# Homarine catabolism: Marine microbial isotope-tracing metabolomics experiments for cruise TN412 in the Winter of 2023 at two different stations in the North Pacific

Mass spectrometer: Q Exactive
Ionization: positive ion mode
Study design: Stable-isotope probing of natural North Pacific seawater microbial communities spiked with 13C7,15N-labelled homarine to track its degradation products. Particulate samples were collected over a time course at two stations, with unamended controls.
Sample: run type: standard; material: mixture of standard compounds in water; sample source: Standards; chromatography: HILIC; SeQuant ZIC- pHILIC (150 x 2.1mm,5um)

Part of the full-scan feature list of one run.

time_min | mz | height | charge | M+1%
1.73 | 105.070 | 3.3e4 | - | -
1.74 | 324.202 | 1.5e5 | - | -
1.74 | 243.084 | 1.5e5 | - | -
1.74 | 216.123 | 1.2e5 | - | -
1.74 | 164.136 | 4.4e4 | - | -
1.74 | 174.113 | 2.8e4 | - | -
1.76 | 158.081 | 1.2e5 | - | -
1.76 | 96.081 | 1.0e5 | - | -
1.76 | 334.186 | 9.3e4 | - | -
1.76 | 229.172 | 7.6e4 | - | -
1.76 | 126.092 | 6.6e4 | - | -
1.76 | 288.013 | 3.6e4 | - | -
1.77 | 156.138 | 1.9e5 | - | -
1.77 | 380.191 | 1.0e5 | - | -
1.77 | 112.174 | 7.3e4 | - | -
1.77 | 275.139 | 4.7e4 | - | -
1.79 | 112.076 | 3.7e4 | - | -
1.79 | 460.270 | 3.7e4 | - | -
1.79 | 155.107 | 3.0e4 | - | -
1.80 | 128.107 | 1.7e5 | - | -
1.80 | 128.071 | 6.8e4 | - | -
1.80 | 122.097 | 4.9e4 | - | -
1.80 | 112.025 | 4.2e4 | - | -
1.80 | 282.131 | 4.1e4 | - | -
1.80 | 223.097 | 3.9e4 | - | -
1.80 | 176.128 | 3.8e4 | - | -
1.80 | 313.143 | 3.3e4 | - | -
1.82 | 86.032 | 9.7e4 | - | -
1.82 | 182.222 | 8.5e4 | - | -
1.82 | 363.176 | 6.2e4 | - | -
1.82 | 438.260 | 5.9e4 | - | -
1.82 | 162.113 | 4.3e4 | - | -
1.82 | 293.097 | 3.3e4 | - | -
1.83 | 148.097 | 1.1e5 | - | -
1.83 | 349.013 | 1.1e5 | - | -
1.83 | 367.023 | 7.5e4 | - | -
1.83 | 327.105 | 6.5e4 | - | -
1.83 | 204.095 | 6.4e4 | - | -
1.83 | 249.133 | 5.2e4 | - | -
1.83 | 307.186 | 4.7e4 | - | -
1.83 | 190.144 | 4.6e4 | - | -
1.83 | 85.077 | 4.5e4 | - | -
1.83 | 454.977 | 4.3e4 | - | -
1.83 | 142.123 | 4.3e4 | - | -
1.83 | 180.102 | 4.0e4 | - | -
1.83 | 315.301 | 4.0e4 | - | -
1.85 | 133.032 | 1.3e5 | - | -
1.85 | 432.995 | 6.9e4 | - | -
1.85 | 277.066 | 5.7e4 | - | -
1.85 | 276.181 | 4.4e4 | - | -
1.85 | 105.037 | 3.6e4 | - | -
1.85 | 111.117 | 3.1e4 | - | -
1.85 | 219.048 | 3.0e4 | - | -
1.85 | 227.234 | 2.9e4 | - | -
1.85 | 358.201 | 2.8e4 | - | -
1.85 | 431.086 | 2.7e4 | - | -
1.86 | 494.995 | 5.1e4 | - | -
1.86 | 216.988 | 3.4e4 | - | -
1.86 | 117.091 | 3.1e4 | - | -
1.88 | 300.093 | 1.5e5 | - | -
1.88 | 283.067 | 1.3e5 | - | -
1.88 | 127.076 | 7.3e4 | - | -
1.88 | 61.011 | 3.6e4 | - | -
1.88 | 113.060 | 3.1e4 | - | -
1.88 | 143.107 | 2.8e4 | - | -
1.90 | 320.134 | 5.1e4 | - | -
1.90 | 259.118 | 4.3e4 | - | -
1.90 | 313.996 | 3.8e4 | - | -
1.91 | 219.123 | 2.1e5 | - | -
1.91 | 362.181 | 1.0e5 | - | -
1.91 | 229.107 | 6.6e4 | - | -
1.91 | 333.166 | 6.0e4 | - | -
1.91 | 166.098 | 4.7e4 | - | -
1.91 | 286.180 | 4.2e4 | - | -
1.91 | 516.977 | 4.1e4 | - | -
1.93 | 297.094 | 1.0e5 | - | -
1.93 | 322.186 | 6.6e4 | - | -
1.93 | 310.186 | 6.4e4 | - | -
1.93 | 118.123 | 5.2e4 | - | -
1.93 | 247.118 | 4.9e4 | - | -
1.93 | 241.105 | 4.2e4 | - | -
1.93 | 66.035 | 2.9e4 | - | -
1.94 | 173.081 | 1.2e5 | - | -
1.94 | 199.097 | 4.3e4 | - | -
1.94 | 114.128 | 3.8e4 | - | -
1.94 | 153.091 | 3.0e4 | - | -
1.94 | 106.053 | 2.8e4 | - | -
1.96 | 228.123 | 6.7e4 | - | -
1.96 | 153.158 | 4.4e4 | - | -
1.96 | 125.096 | 3.4e4 | - | -
1.97 | 248.095 | 7.5e4 | - | -
1.97 | 286.213 | 4.5e4 | - | -
1.97 | 268.116 | 4.0e4 | - | -
1.97 | 177.055 | 3.3e4 | - | -
1.97 | 258.103 | 3.3e4 | - | -
1.99 | 239.149 | 4.8e4 | - | -
1.99 | 354.099 | 4.5e4 | - | -
1.99 | 288.013 | 4.3e4 | - | -
1.99 | 136.097 | 4.3e4 | - | -
1.99 | 152.047 | 3.6e4 | - | -
